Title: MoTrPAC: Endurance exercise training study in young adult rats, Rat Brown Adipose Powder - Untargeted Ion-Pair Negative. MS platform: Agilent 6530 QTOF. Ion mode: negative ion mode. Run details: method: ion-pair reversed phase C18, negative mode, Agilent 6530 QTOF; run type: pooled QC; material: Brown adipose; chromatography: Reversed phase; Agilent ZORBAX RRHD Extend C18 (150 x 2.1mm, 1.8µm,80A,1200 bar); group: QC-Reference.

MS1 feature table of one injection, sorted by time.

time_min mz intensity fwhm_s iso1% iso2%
15.15 1137.630 5.3e3 4 65 -
15.15 636.351 4.8e3 6 - -
15.15 141.017 4.7e3 49 - -
15.15 919.510 3.1e3 5 51 -
15.15 806.501 2.9e3 5 - -
15.15 820.517 2.7e3 6 50 -
15.15 680.364 2.6e3 9 - -
15.16 239.202 6.1e3 8 22 -
15.16 607.261 3.3e3 5 - -
15.16 457.401 2.6e3 7 45 -
15.16 629.244 2.3e3 5 - -
15.18 473.232 4.3e3 5 20 -
15.18 214.181 2.2e3 36 - -
15.20 741.809 9.4e3 13 - -
15.20 509.155 8.7e3 11 26 -
15.20 594.132 8.5e3 11 25 -
15.20 679.110 7.1e3 12 24 -
15.20 509.289 6.2e3 5 35 -
15.20 764.087 5.5e3 11 35 15
15.20 849.065 4.9e3 11 - -
15.20 367.232 4.6e3 12 36 -
15.20 425.181 3.8e3 12 - -
15.20 1019.020 3.1e3 11 - -
15.20 934.043 2.9e3 12 - -
15.20 1104.000 2.3e3 11 32 -
15.21 911.764 6.7e3 13 - -
15.21 1081.719 4.7e3 12 - -
15.21 1166.696 4.0e3 11 - -
15.21 868.063 2.6e3 10 - -
15.21 502.296 2.2e3 4 - -
15.23 546.302 9.0e3 5 - -
15.23 826.786 8.8e3 12 - -
15.23 425.258 8.4e3 5 30 -
15.23 383.221 8.0e3 4 - -
15.23 549.320 8.0e3 5 42 -
15.23 996.741 6.1e3 13 - -
15.23 692.314 5.9e3 5 40 -
15.23 673.368 5.4e3 5 37 -
15.23 716.257 5.3e3 5 - -
15.23 719.275 4.7e3 4 - -
15.23 801.235 4.0e3 4 - -
15.23 862.270 3.9e3 5 - -
15.23 804.253 3.8e3 4 - -
15.23 947.245 3.3e3 4 - -
15.23 889.230 3.2e3 4 - -
15.23 777.291 3.2e3 5 - -
15.23 886.212 2.6e3 4 - -
15.23 458.349 2.5e3 4 - -
15.23 974.207 2.3e3 4 - -
15.23 1032.225 2.3e3 4 - -
15.23 670.394 2.2e3 4 - -
15.23 357.310 2.2e3 9 - -
15.23 971.191 2.1e3 4 - -
15.23 606.349 2.1e3 4 - -
15.23 1141.146 2.1e3 4 - -
15.25 687.384 9.2e3 5 32 -
15.25 668.314 7.7e3 4 28 -
15.25 838.270 6.2e3 4 - -
15.25 753.292 5.9e3 4 29 -
15.25 231.944 5.7e3 13 - -
15.25 923.246 4.8e3 4 - -
15.25 460.284 4.6e3 4 - -
15.25 713.354 3.8e3 5 55 -
15.25 1008.224 3.5e3 4 - -
15.25 375.250 3.5e3 5 34 -
15.25 684.409 3.3e3 5 53 -
15.25 563.272 2.7e3 4 - -
15.25 772.365 2.5e3 4 - -
15.25 648.248 2.3e3 4 - -
15.26 469.285 5.4e3 5 - -
15.26 481.330 5.2e3 5 - -
15.26 526.458 2.1e3 5 - -
15.28 537.257 5.0e3 5 28 -
15.28 796.551 4.3e3 5 43 -
15.28 459.129 4.2e3 6 - -
15.28 798.564 2.8e3 3 - -
15.28 622.234 2.5e3 5 - -
15.28 299.202 2.4e3 4 - -
15.28 1102.668 2.2e3 8 61 -
15.28 899.236 2.2e3 3 - -
15.28 707.213 2.1e3 4 - -
15.30 947.611 8.4e3 5 58 22
15.30 857.528 7.2e3 5 59 -
15.30 854.553 6.2e3 5 38 -
15.30 444.198 5.5e3 4 - -
15.30 806.502 4.8e3 9 - -
15.30 441.224 3.8e3 5 28 -
15.30 1032.589 2.8e3 5 32 -
15.31 540.332 8.5e3 6 30 -
15.31 527.409 7.1e3 4 - -
15.31 143.992 5.3e3 32 - -
15.31 1134.656 4.7e3 5 60 -
15.31 724.302 4.1e3 8 33 -
15.31 530.303 3.9e3 6 - -
15.31 528.474 3.6e3 18 - -
15.31 353.218 3.4e3 10 - -
15.31 505.427 2.7e3 4 - -
15.31 718.353 2.4e3 6 46 -
15.31 382.297 2.4e3 5 - -
15.31 1131.679 2.2e3 6 68 -
15.33 455.410 6.0e3 4 38 -
15.33 807.508 4.4e3 6 57 -
15.33 472.234 4.3e3 7 22 -
15.33 820.516 4.2e3 8 59 -
15.33 721.328 3.9e3 8 35 -
15.33 804.536 3.3e3 4 - -
15.33 394.183 2.9e3 5 - -
15.33 477.391 2.8e3 4 - -
15.33 391.208 2.8e3 4 - -
15.33 792.486 2.4e3 8 - -
15.33 409.114 2.4e3 5 - -
15.33 561.352 2.4e3 12 - -
15.36 351.221 8.0e3 5 - -
15.36 281.249 7.2e3 8 24 -
15.36 1045.667 5.0e3 6 54 -
15.36 381.247 4.6e3 12 33 -
15.36 401.267 3.9e3 5 - -
15.36 484.365 3.2e3 5 - -
15.36 583.257 2.2e3 5 - -
15.36 1152.627 2.0e3 4 - -
15.38 321.211 8.5e3 5 - -
15.38 1152.164 8.1e3 6 35 16
15.38 572.318 6.5e3 7 28 -
15.38 313.174 3.0e3 12 - -
15.38 1023.489 2.0e3 6 - -
15.40 973.627 4.0e3 5 52 -
15.40 733.227 3.3e3 7 28 -
15.41 1163.646 7.9e3 7 62 22
15.41 563.272 7.8e3 6 34 -
15.41 648.249 4.0e3 6 35 -
15.41 999.642 3.9e3 5 53 -
15.41 832.515 2.5e3 8 - -
15.41 818.205 2.2e3 6 - -
15.41 1075.696 2.1e3 4 - -
15.43 665.340 7.0e3 6 39 -
15.43 1189.663 6.7e3 5 48 -
15.43 662.366 5.6e3 6 34 17
15.43 498.247 3.3e3 9 - -
15.43 437.291 3.3e3 4 31 -
15.43 715.369 2.5e3 5 40 -
15.43 506.325 2.5e3 5 - -
15.45 435.128 7.8e3 5 15 40
15.45 729.386 7.0e3 6 39 17
15.45 1178.179 6.7e3 8 29 17
15.45 435.252 5.7e3 7 - -
15.45 633.352 2.9e3 6 - -
15.45 566.348 2.3e3 8 - -
15.45 833.526 2.2e3 7 - -
15.46 1093.202 9.1e3 8 39 -
15.46 395.248 8.1e3 4 - -
15.46 537.416 7.5e3 8 41 -
15.46 417.224 5.3e3 7 23 -
15.46 600.411 4.9e3 11 35 -
15.46 423.172 3.1e3 7 - -
15.46 543.450 2.7e3 4 - -
15.46 432.153 2.6e3 7 - -
15.48 848.581 9.0e3 4 56 21
15.48 677.455 8.7e3 5 53 -
15.48 420.198 7.5e3 6 - -
15.48 822.568 6.3e3 5 - -
15.48 315.233 5.4e3 6 - -
15.48 539.430 2.2e3 14 49 -
15.48 457.402 2.1e3 7 - -
15.50 655.472 6.7e3 4 - -
15.50 656.476 4.8e3 4 - -
15.50 591.463 4.1e3 9 43 -
15.50 508.328 3.1e3 14 44 -
15.50 494.214 2.9e3 5 - -
15.50 607.494 2.9e3 4 - -
15.50 491.239 2.3e3 5 - -
15.50 497.189 2.2e3 5 - -
15.51 439.274 6.2e3 5 26 -
15.53 769.275 7.3e3 6 31 -
15.53 854.255 5.1e3 5 29 -
15.53 939.231 4.7e3 5 40 -
15.53 654.457 3.5e3 9 - -
15.53 1024.209 3.0e3 5 55 -
15.53 1109.186 2.8e3 4 - -
15.53 1194.162 2.0e3 5 - -
15.55 389.309 7.6e3 54 37 -
15.55 483.301 5.2e3 5 - -
15.55 776.194 5.2e3 5 29 -
15.55 530.369 4.3e3 5 - -
15.55 743.448 4.3e3 7 - -
15.55 467.374 2.8e3 10 - -
15.55 323.221 2.1e3 4 - -
15.55 424.391 2.0e3 5 - -
15.55 518.288 2.0e3 4 - -
15.56 606.238 6.9e3 5 19 -
15.56 691.216 6.9e3 6 27 -
15.56 861.171 4.7e3 6 37 -
15.56 946.148 3.1e3 6 - -
15.56 1031.126 2.8e3 5 - -
15.56 527.329 2.5e3 5 - -
15.56 1116.104 2.4e3 6 - -
15.56 636.449 2.1e3 5 - -
15.58 798.566 7.7e3 5 41 -
15.58 473.188 7.1e3 5 - -
15.58 538.351 6.3e3 7 38 -
15.58 750.072 2.3e3 30 - -
